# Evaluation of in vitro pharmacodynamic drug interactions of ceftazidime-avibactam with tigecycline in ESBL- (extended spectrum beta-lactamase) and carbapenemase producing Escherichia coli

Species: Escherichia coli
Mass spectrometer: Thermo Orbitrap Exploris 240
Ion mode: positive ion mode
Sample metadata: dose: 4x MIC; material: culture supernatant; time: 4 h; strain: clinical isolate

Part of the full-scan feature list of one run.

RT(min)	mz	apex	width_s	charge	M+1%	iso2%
11.06	220.1332	3.0e4	44	-	-	-
11.08	424.3629	4.0e4	32	-	-	-
11.08	129.0738	3.0e4	48	-	-	-
11.09	120.0654	1.3e6	17	-	-	-
11.09	132.0653	9.8e5	6	-	-	-
11.09	148.0603	3.8e5	11	-	-	-
11.09	109.0759	3.9e4	28	-	-	-
11.11	319.1398	4.5e4	7	-	-	-
11.12	130.0497	4.1e5	4	-	-	-
11.12	132.1035	1.2e5	3	-	-	-
11.12	122.0851	5.8e4	8	-	-	-
11.14	708.5107	3.1e4	49	-	-	-
11.15	370.2080	5.1e4	6	-	-	-
11.15	412.1709	3.2e4	5	-	-	-
11.15	592.6299	3.1e4	15	-	-	-
11.15	285.2170	2.9e4	37	-	-	-
11.18	130.0497	4.0e5	11	-	-	-
11.18	135.0274	3.6e4	69	-	-	-
11.18	338.2072	3.3e4	57	-	-	-
11.20	260.1967	5.1e5	6	1	11	-
11.20	194.1286	2.9e4	21	-	-	-
11.21	269.1493	3.1e4	12	-	-	-
11.21	151.0573	2.9e4	15	-	-	-
11.23	74.0963	3.0e5	20	-	-	-
11.25	288.2028	9.0e5	6	1	13	-
11.26	90.0548	1.1e6	15	-	-	-
11.26	132.0653	1.0e6	15	-	-	-
11.26	100.0756	4.5e5	9	-	-	-
11.26	148.0774	7.3e4	107	-	-	-
11.26	117.0674	5.6e4	12	-	-	-
11.26	257.1970	3.2e4	11	-	-	-
11.29	74.0599	5.8e5	31	-	-	-
11.29	313.1746	3.9e4	11	-	-	-
11.31	158.9612	1.3e5	4	-	-	-
11.31	494.8112	9.8e4	7	-	-	-
11.31	132.1056	2.8e4	8	-	-	-
11.32	116.0688	3.5e5	4	-	-	-
11.32	116.0678	1.3e5	20	-	-	-
11.34	389.2505	5.4e4	8	-	-	-
11.34	131.0490	2.9e4	45	-	-	-
11.35	115.0865	4.1e5	54	-	-	-
11.35	106.0497	1.6e5	7	-	-	-
11.35	148.0774	6.1e4	6	-	-	-
11.37	148.0603	1.6e5	49	-	-	-
11.37	178.1225	3.7e4	136	-	-	-
11.39	361.2444	7.4e4	7	-	-	-
11.39	291.0973	3.6e4	42	-	-	-
11.42	219.0974	1.1e5	5	-	-	-
11.42	116.0897	3.0e4	19	-	-	-
11.45	106.0497	1.5e5	6	-	-	-
11.45	255.1450	1.2e5	6	-	-	-
11.45	605.6521	2.9e4	9	-	-	-
11.48	122.0709	2.9e4	6	-	-	-
11.49	116.0877	4.5e4	8	-	-	-
11.49	133.0986	3.0e4	19	-	-	-
11.51	122.0835	1.3e5	13	-	-	-
11.51	121.0646	7.7e4	21	-	-	-
11.51	183.0915	3.3e4	8	-	-	-
11.52	345.2243	3.4e4	6	-	-	-
11.52	152.0817	3.0e4	45	-	-	-
11.54	148.0774	6.8e4	18	-	-	-
11.54	98.0963	3.1e4	57	-	-	-
11.54	294.1673	2.8e4	6	-	-	-
11.56	132.0654	1.0e6	9	-	-	-
11.56	116.0683	1.7e5	5	-	-	-
11.56	106.0497	1.7e5	8	-	-	-
11.56	127.0864	7.5e4	301	-	-	-
11.56	243.2793	3.2e4	31	-	-	-
11.57	74.0963	2.9e5	27	-	-	-
11.57	246.2286	3.5e4	50	-	-	-
11.57	114.1276	3.1e4	50	-	-	-
11.59	303.8834	1.3e5	6	-	-	-
11.59	122.0711	3.8e4	7	-	-	-
11.59	512.4152	3.7e4	83	-	-	-
11.59	526.4307	3.7e4	82	-	-	-
11.59	605.3183	3.0e4	14	-	-	-
11.59	253.1293	2.9e4	6	-	-	-
11.60	132.0654	9.9e5	6	-	-	-
11.60	76.0941	3.8e4	14	-	-	-
11.62	84.0806	2.8e5	37	-	-	-
11.63	186.1235	3.9e4	33	-	-	-
11.63	75.0633	3.1e4	57	-	-	-
11.65	249.1080	5.7e5	6	1	9	-
11.65	271.0899	6.3e4	6	-	-	-
11.66	360.3621	2.8e4	12	-	-	-
11.68	106.0497	1.6e5	13	-	-	-
11.68	389.2506	5.6e4	6	-	-	-
11.68	231.0974	4.3e4	6	-	-	-
11.69	714.3641	3.6e4	17	-	-	-
11.69	122.0771	3.5e4	13	-	-	-
11.69	279.0930	3.3e4	70	-	-	-
11.69	152.1180	3.2e4	48	-	-	-
11.69	122.0854	2.9e4	6	-	-	-
11.72	319.1396	4.3e4	8	-	-	-
11.72	231.1338	2.8e4	80	-	-	-
11.74	317.2181	3.5e4	10	-	-	-
11.75	345.2242	1.3e5	6	-	-	-
11.75	116.0539	3.6e4	6	-	-	-
11.75	136.0868	3.1e4	9	-	-	-
11.77	184.9854	1.8e5	11	-	-	-
11.77	303.8835	1.3e5	5	-	-	-
11.77	470.8111	6.4e4	17	-	-	-
11.77	158.9612	5.0e4	10	-	-	-
11.78	120.0654	1.3e6	5	-	-	-
11.80	132.0654	1.0e6	8	-	-	-
11.80	74.0599	6.0e5	10	-	-	-
11.80	306.1590	4.9e4	6	-	-	-
11.80	388.2539	2.9e4	24	-	-	-
11.82	232.9615	4.7e4	7	-	-	-
11.83	134.0446	2.6e5	7	-	-	-
11.83	88.0392	9.8e4	9	-	-	-
11.83	148.0774	8.1e4	21	-	-	-
11.83	451.2294	7.7e4	5	-	-	-
11.83	116.0340	3.7e4	5	-	-	-
11.85	74.0963	2.7e5	4	1	8	-
11.85	178.0085	5.6e4	7	-	-	-
11.86	132.0653	1.0e6	8	-	-	-
11.86	331.2085	7.8e4	5	-	-	-
11.86	228.4161	5.4e4	31	-	-	-
11.86	299.1001	4.2e4	12	-	-	-
11.86	134.0711	2.9e4	35	-	-	-
11.88	69.0446	5.7e4	71	-	-	-
11.89	294.1670	1.8e5	6	1	12	-
11.89	411.7183	3.9e4	11	-	-	-
11.89	457.2769	3.1e4	29	-	-	-
11.91	389.2391	2.9e5	6	1	16	-
11.91	278.1530	1.0e5	6	-	-	-
11.91	108.0555	4.0e4	6	-	-	-
11.92	110.0712	1.8e5	9	-	-	-
11.92	181.0970	1.0e5	32	-	-	-
11.92	162.0967	7.7e4	7	-	-	-
11.92	178.0586	5.5e4	7	-	-	-
11.94	90.0548	1.1e6	40	-	-	-
11.94	253.1294	8.3e5	6	1	13	-
11.94	116.0679	1.4e5	19	-	-	-
11.94	417.2453	1.3e5	6	-	-	-
11.94	598.8059	5.8e4	7	-	-	-
11.94	275.1843	5.4e4	5	-	-	-
11.94	116.0534	4.8e4	23	-	-	-
11.94	283.1750	4.5e4	20	-	-	-
11.94	468.3891	4.2e4	30	-	-	-
11.94	192.0866	3.1e4	20	-	-	-
11.94	495.9146	3.1e4	21	-	-	-
11.96	200.0404	3.0e4	7	-	-	-
11.97	263.1423	3.6e4	84	-	-	-
11.97	371.3154	3.2e4	50	-	-	-
11.99	74.0963	2.9e5	23	-	-	-
11.99	411.2166	6.5e4	13	-	-	-
11.99	139.1228	3.2e4	71	-	-	-
11.99	114.1276	2.9e4	11	-	-	-
12.00	225.1596	3.3e4	40	-	-	-
12.00	234.1527	3.1e4	14	-	-	-
12.00	117.1384	2.9e4	27	-	-	-
12.02	132.0654	1.0e6	7	-	-	-
12.02	266.1612	1.4e5	8	-	-	-
12.02	189.1596	7.2e4	7	-	-	-
12.02	250.1184	3.5e4	12	-	-	-
12.03	375.2236	5.4e4	6	-	-	-
12.03	268.1648	3.8e4	18	-	-	-
12.03	97.0395	3.3e4	83	-	-	-
12.05	288.2027	8.8e4	6	-	-	-
12.05	86.0946	3.5e4	13	-	-	-
12.06	74.0599	6.0e5	15	-	-	-
12.06	742.3649	1.3e5	20	-	-	-
12.06	228.4186	4.7e4	9	-	-	-
12.06	363.2429	4.6e4	34	-	-	-
12.08	437.2503	5.7e4	7	-	-	-
12.08	209.1031	4.3e4	10	-	-	-
12.08	196.1079	3.7e4	7	-	-	-
12.08	72.0802	3.4e4	9	-	-	-
12.09	278.1530	1.1e5	6	-	-	-
12.11	116.0721	3.9e5	4	-	-	-
12.11	106.0497	1.8e5	19	-	-	-
12.11	221.1031	3.5e4	114	-	-	-
12.11	133.0986	3.2e4	6	-	-	-
12.13	132.0653	9.9e5	4	-	-	-
12.13	495.5800	7.9e4	32	-	-	-
12.13	183.0844	3.6e4	14	-	-	-
12.14	299.1000	4.0e4	24	-	-	-
12.16	84.0806	2.5e5	13	1	9	-
12.16	362.2395	2.4e5	32	-	-	-
12.16	742.8662	8.6e4	57	-	-	-
12.16	160.0967	3.2e4	55	-	-	-
12.16	240.1421	2.8e4	45	-	-	-
12.17	133.0316	5.0e5	207	-	-	-
12.17	272.1715	6.1e4	8	-	-	-
12.17	188.0704	3.0e4	49	-	-	-
12.19	238.1548	3.1e4	98	-	-	-
12.20	132.0653	1.1e6	6	-	-	-
12.20	181.0970	1.0e5	36	-	-	-
12.22	90.0548	1.1e6	9	-	-	-
12.22	213.2072	1.9e5	32	1	19	-
12.22	116.0730	1.3e5	15	-	-	-
12.22	103.0582	3.2e4	71	-	-	-
12.22	122.0711	3.0e4	18	-	-	-
12.23	106.0497	1.9e5	7	-	-	-
12.23	271.2014	3.5e4	62	-	-	-
12.23	117.0765	3.4e4	5	-	-	-
12.23	347.2286	3.4e4	6	-	-	-
12.23	75.0633	3.1e4	63	-	-	-
12.25	85.0759	3.3e4	57	-	-	-
12.26	120.0654	1.4e6	4	-	-	-
12.26	132.0653	1.0e6	6	-	-	-
12.26	495.2460	1.0e5	13	-	-	-
12.26	124.0867	6.2e4	38	-	-	-
12.26	500.7617	5.2e4	33	-	-	-
12.26	798.0714	3.4e4	15	-	-	-
12.28	74.0599	5.9e5	24	-	-	-
12.28	743.3675	6.6e4	8	-	-	-
12.28	296.1689	4.8e4	5	-	-	-
12.28	179.0924	3.4e4	94	-	-	-
12.28	314.2071	2.8e4	56	-	-	-
12.30	84.0806	2.7e5	23	-	-	-
12.30	235.0923	2.3e5	6	-	-	-
12.30	121.0646	8.7e4	57	-	-	-
12.30	275.1843	7.4e4	6	-	-	-
12.30	98.0963	3.6e4	47	-	-	-
12.30	476.5792	3.3e4	14	-	-	-
12.30	285.1443	3.2e4	13	-	-	-
12.33	120.0654	1.4e6	11	-	-	-
12.33	117.0738	7.8e5	8	-	-	-
12.33	115.0865	4.2e5	46	-	-	-
12.33	106.0497	1.6e5	7	-	-	-
12.33	257.1687	3.0e4	82	-	-	-
12.33	285.2171	3.0e4	6	-	-	-
12.34	100.0756	5.0e5	27	-	-	-
12.34	322.1869	3.5e4	7	-	-	-
12.34	133.0982	3.2e4	16	-	-	-
12.34	695.3401	2.9e4	10	-	-	-
12.34	178.0609	2.9e4	7	-	-	-
12.36	592.6300	3.1e4	5	-	-	-
12.36	196.1079	3.1e4	16	-	-	-
12.37	132.0653	1.0e6	7	-	-	-
12.37	74.0963	2.9e5	24	-	-	-
12.37	160.0603	3.0e4	61	-	-	-
12.37	126.1007	3.0e4	87	-	-	-
12.37	220.1331	2.9e4	38	-	-	-
12.39	100.0757	4.4e5	7	-	-	-
12.39	117.0675	6.2e4	55	-	-	-
12.40	104.0705	1.0e6	86	-	-	-
12.40	250.1184	3.6e4	20	-	-	-
12.40	162.0759	2.9e4	35	-	-	-
12.42	312.1776	1.7e5	22	1	20	-
12.42	472.9573	4.7e4	52	-	-	-
12.42	106.0683	3.3e4	33	-	-	-
12.42	182.1174	3.2e4	25	-	-	-
12.42	253.1293	2.9e4	19	-	-	-
12.43	106.0497	1.8e5	4	-	-	-
12.43	277.1027	1.2e5	5	-	-	-
12.43	259.0923	9.5e4	6	-	-	-
12.43	192.0865	3.8e4	91	-	-	-
12.43	400.0198	3.6e4	54	-	-	-
12.43	299.0846	3.3e4	6	-	-	-
12.45	266.1610	6.5e5	7	1	12	-
12.45	268.9979	4.8e4	26	-	-	-
12.45	227.1138	3.3e4	4	-	-	-
12.45	259.1074	3.0e4	12	-	-	-
12.47	74.0599	5.7e5	8	-	-	-
12.47	338.1820	4.0e5	7	1	16	-
12.47	244.1654	1.2e5	7	-	-	-
12.47	116.0889	4.8e4	10	-	-	-
12.47	109.0759	3.0e4	101	-	-	-
12.48	106.0497	1.7e5	8	-	-	-
12.48	598.8058	5.2e4	7	-	-	-
12.50	257.1243	9.6e4	7	-	-	-
12.50	269.1495	3.2e4	12	-	-	-
12.51	90.0548	1.2e6	31	-	-	-
12.51	136.5893	8.7e4	4	-	-	-
12.51	396.2038	2.8e4	11	-	-	-
12.53	272.1715	9.9e5	7	1	11	-
12.53	294.1810	4.9e4	6	-	-	-
12.54	389.2391	1.9e5	7	1	18	-
12.54	152.1181	3.3e4	17	-	-	-
12.54	798.0713	3.0e4	21	-	-	-
12.56	132.1041	9.7e4	8	-	-	-
12.56	221.0953	3.5e4	58	-	-	-
12.56	89.0596	2.8e4	18	-	-	-
12.57	122.0992	4.0e4	95	-	-	-
12.59	117.0739	6.4e5	4	-	-	-
12.59	160.0967	3.3e4	19	-	-	-
12.61	228.4176	6.2e4	26	-	-	-
12.61	76.0941	4.3e4	55	-	-	-
12.62	130.0861	6.0e5	317	-	-	-
12.62	196.1079	3.9e4	89	-	-	-
12.62	684.2019	3.4e4	106	-	-	-
12.62	184.1330	2.9e4	62	-	-	-
12.65	74.0599	6.0e5	11	-	-	-
12.65	122.0824	2.3e5	7	-	-	-
12.65	106.0497	1.6e5	5	-	-	-
12.65	476.5793	8.7e4	6	-	-	-
12.65	372.2239	6.1e4	6	-	-	-
12.65	209.1320	5.9e4	26	-	-	-
12.65	350.0456	5.2e4	57	-	-	-
12.65	584.2994	3.7e4	12	-	-	-
12.65	296.1602	3.1e4	7	-	-	-
12.65	431.9308	2.9e4	26	-	-	-
12.67	132.0654	1.1e6	17	-	-	-
12.67	85.0759	3.7e4	32	-	-	-
12.68	188.1756	1.7e5	6	-	-	-
12.68	715.3671	3.7e4	66	-	-	-
12.68	178.1225	3.6e4	40	-	-	-
12.68	152.0817	3.5e4	64	-	-	-
12.70	74.0963	2.6e5	11	-	-	-
12.70	417.2567	6.4e4	19	-	-	-
12.70	425.2616	4.1e4	9	-	-	-
12.70	212.1109	3.0e4	19	-	-	-
12.71	100.0756	5.2e5	19	-	-	-
12.71	213.1345	9.4e4	11	-	-	-
12.71	302.2071	3.7e4	26	-	-	-
12.71	310.0244	3.1e4	17	-	-	-
12.73	375.2236	3.9e4	7	-	-	-
12.73	253.1543	3.2e4	13	-	-	-
12.74	310.1759	2.4e5	7	1	17	-
12.74	106.0497	1.7e5	7	-	-	-
12.74	133.0987	3.1e4	22	-	-	-
12.74	257.1688	3.0e4	19	-	-	-
12.76	263.0872	8.4e4	5	-	-	-
12.76	227.1222	3.2e4	15	-	-	-
12.78	411.2237	5.6e4	7	-	-	-
12.79	122.0843	6.7e4	6	-	-	-
12.81	84.0806	2.9e5	12	-	-	-
12.81	175.1188	1.3e5	6	-	-	-
12.81	228.4157	5.1e4	8	-	-	-
12.81	371.3154	3.1e4	25	-	-	-
12.81	314.2071	2.9e4	11	-	-	-
12.84	144.0654	1.9e5	207	-	-	-
12.84	259.2015	3.4e4	46	-	-	-
12.85	74.0599	5.6e5	9	-	-	-
12.85	279.0931	3.5e4	40	-	-	-
12.85	154.0974	3.3e4	45	-	-	-
12.87	132.0653	9.7e5	5	-	-	-
12.87	84.0806	2.9e5	9	-	-	-
12.87	76.0392	1.4e5	217	-	-	-
12.87	218.0658	5.9e4	25	-	-	-
12.87	268.1654	3.6e4	86	-	-	-
12.87	253.1181	3.0e4	23	-	-	-
12.88	306.0817	1.0e6	54	-	-	-
12.88	106.0497	1.6e5	10	-	-	-
12.88	477.7717	1.4e5	39	-	-	-
12.88	116.0894	3.7e4	19	-	-	-
12.90	181.0970	1.1e5	47	-	-	-
12.90	227.1582	3.9e4	101	-	-	-
12.90	89.0708	3.0e4	16	-	-	-
12.92	74.0599	6.0e5	6	-	-	-
12.92	315.0033	9.6e4	59	-	-	-
12.92	147.0763	3.8e4	33	-	-	-
12.92	798.0713	3.7e4	9	-	-	-
12.93	307.0850	1.3e5	55	-	-	-
12.93	117.0673	4.8e4	5	-	-	-
12.93	208.1079	3.6e4	10	-	-	-
12.93	156.1130	3.3e4	21	-	-	-
12.93	366.0194	3.2e4	17	-	-	-
12.95	198.1317	3.6e4	98	-	-	-
12.95	500.7614	3.0e4	5	-	-	-
12.95	370.2333	2.9e4	9	-	-	-
12.96	74.0963	2.9e5	12	-	-	-
12.96	285.1748	1.8e5	20	1	17	-
12.96	424.3630	3.0e4	66	-	-	-
12.96	116.0764	2.8e4	6	-	-	-
12.98	170.1286	3.3e4	12	-	-	-
12.99	90.0548	1.2e6	9	-	-	-
12.99	714.3646	1.1e5	59	-	-	-
12.99	274.1872	8.0e4	8	-	-	-
12.99	306.1533	6.9e4	21	-	-	-
12.99	358.9931	6.0e4	21	-	-	-
12.99	162.0760	3.6e4	26	-	-	-
12.99	482.4048	3.5e4	97	-	-	-
13.01	84.0806	2.8e5	10	-	-	-
13.01	106.0497	1.5e5	6	-	-	-
13.01	168.1017	4.1e4	41	-	-	-
13.01	134.0711	3.8e4	83	-	-	-
13.01	182.1174	3.6e4	42	-	-	-
13.01	180.1130	3.2e4	109	-	-	-
13.01	268.0139	3.1e4	31	-	-	-
13.02	284.1714	1.3e6	22	-	-	-
13.02	132.0654	1.1e6	21	-	-	-
13.02	175.1130	6.5e4	4	-	-	-
13.02	310.1871	6.4e4	8	-	-	-
13.02	454.2273	4.0e4	22	-	-	-
13.02	61.0105	3.8e4	17	-	-	-
13.04	117.0674	6.1e4	11	-	-	-
13.05	158.0922	2.2e5	6	-	-	-
13.05	399.2381	1.5e5	6	-	-	-
13.05	176.1158	1.4e5	6	-	-	-
13.05	197.1007	9.3e4	6	-	-	-
13.05	157.1082	4.6e4	8	-	-	-
13.05	598.2965	4.1e4	12	-	-	-
13.05	219.0826	3.5e4	6	-	-	-
13.07	338.1820	9.0e5	6	1	16	-
13.07	181.1389	2.5e5	6	-	-	-
13.07	121.0646	7.9e4	44	-	-	-
13.07	333.2125	7.3e4	6	-	-	-
13.07	599.0565	6.9e4	13	-	-	-
13.07	96.0443	4.2e4	46	-	-	-
13.07	122.0996	4.0e4	32	-	-	-
13.07	584.5506	3.8e4	18	-	-	-
13.07	227.1137	3.4e4	6	-	-	-
13.07	292.1734	2.8e4	15	-	-	-
13.08	188.1756	3.5e5	6	1	12	-
13.10	478.7744	3.1e4	6	-	-	-
